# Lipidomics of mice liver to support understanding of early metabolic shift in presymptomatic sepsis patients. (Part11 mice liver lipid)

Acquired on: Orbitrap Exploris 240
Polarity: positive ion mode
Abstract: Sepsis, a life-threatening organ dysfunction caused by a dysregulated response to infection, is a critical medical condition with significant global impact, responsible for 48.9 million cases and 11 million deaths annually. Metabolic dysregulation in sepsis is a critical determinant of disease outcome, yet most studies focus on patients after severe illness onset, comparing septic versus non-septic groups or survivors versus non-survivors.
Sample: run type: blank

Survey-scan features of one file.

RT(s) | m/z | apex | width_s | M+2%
83 | 428.837 | 4.6e4 | 95 | -
84 | 613.352 | 8.0e4 | 4 | -
84 | 298.082 | 1.6e5 | 3 | -
84 | 551.381 | 1.5e5 | 3 | -
84 | 522.204 | 1.3e5 | 3 | 21
84 | 281.051 | 9.4e4 | 3 | -
84 | 225.043 | 7.7e4 | 3 | -
84 | 225.061 | 7.4e4 | 4 | -
84 | 224.063 | 6.4e4 | 5 | -
84 | 723.542 | 6.2e4 | 7 | -
84 | 372.347 | 5.3e4 | 3 | -
85 | 355.070 | 1.0e5 | 4 | -
85 | 604.363 | 1.0e5 | 4 | -
85 | 299.079 | 9.7e4 | 4 | -
86 | 242.284 | 8.6e4 | 3 | -
86 | 286.926 | 7.1e4 | 750 | -
86 | 636.424 | 1.8e5 | 5 | -
88 | 428.373 | 8.4e4 | 5 | -
93 | 738.426 | 1.6e5 | 3 | -
93 | 668.347 | 1.3e5 | 4 | -
93 | 300.915 | 9.7e4 | 4 | -
93 | 542.821 | 6.4e4 | 74 | -
93 | 319.284 | 6.0e4 | 6 | -
93 | 208.955 | 5.0e4 | 98 | -
93 | 417.040 | 4.7e4 | 6 | -
93 | 610.808 | 4.6e4 | 15 | -
94 | 724.411 | 1.3e5 | 3 | -
94 | 535.335 | 8.7e4 | 3 | -
94 | 819.460 | 6.4e4 | 3 | -
94 | 551.345 | 6.1e4 | 5 | -
94 | 500.837 | 5.6e4 | 9 | -
94 | 628.463 | 5.3e4 | 5 | -
94 | 412.863 | 1.4e5 | 153 | -
94 | 344.875 | 1.0e5 | 116 | -
94 | 521.829 | 6.2e4 | 4 | -
94 | 573.359 | 5.8e4 | 6 | -
95 | 362.886 | 8.4e4 | 77 | -
95 | 301.147 | 5.4e4 | 51 | -
95 | 204.889 | 4.8e4 | 47 | -
96 | 286.274 | 4.5e4 | 3 | -
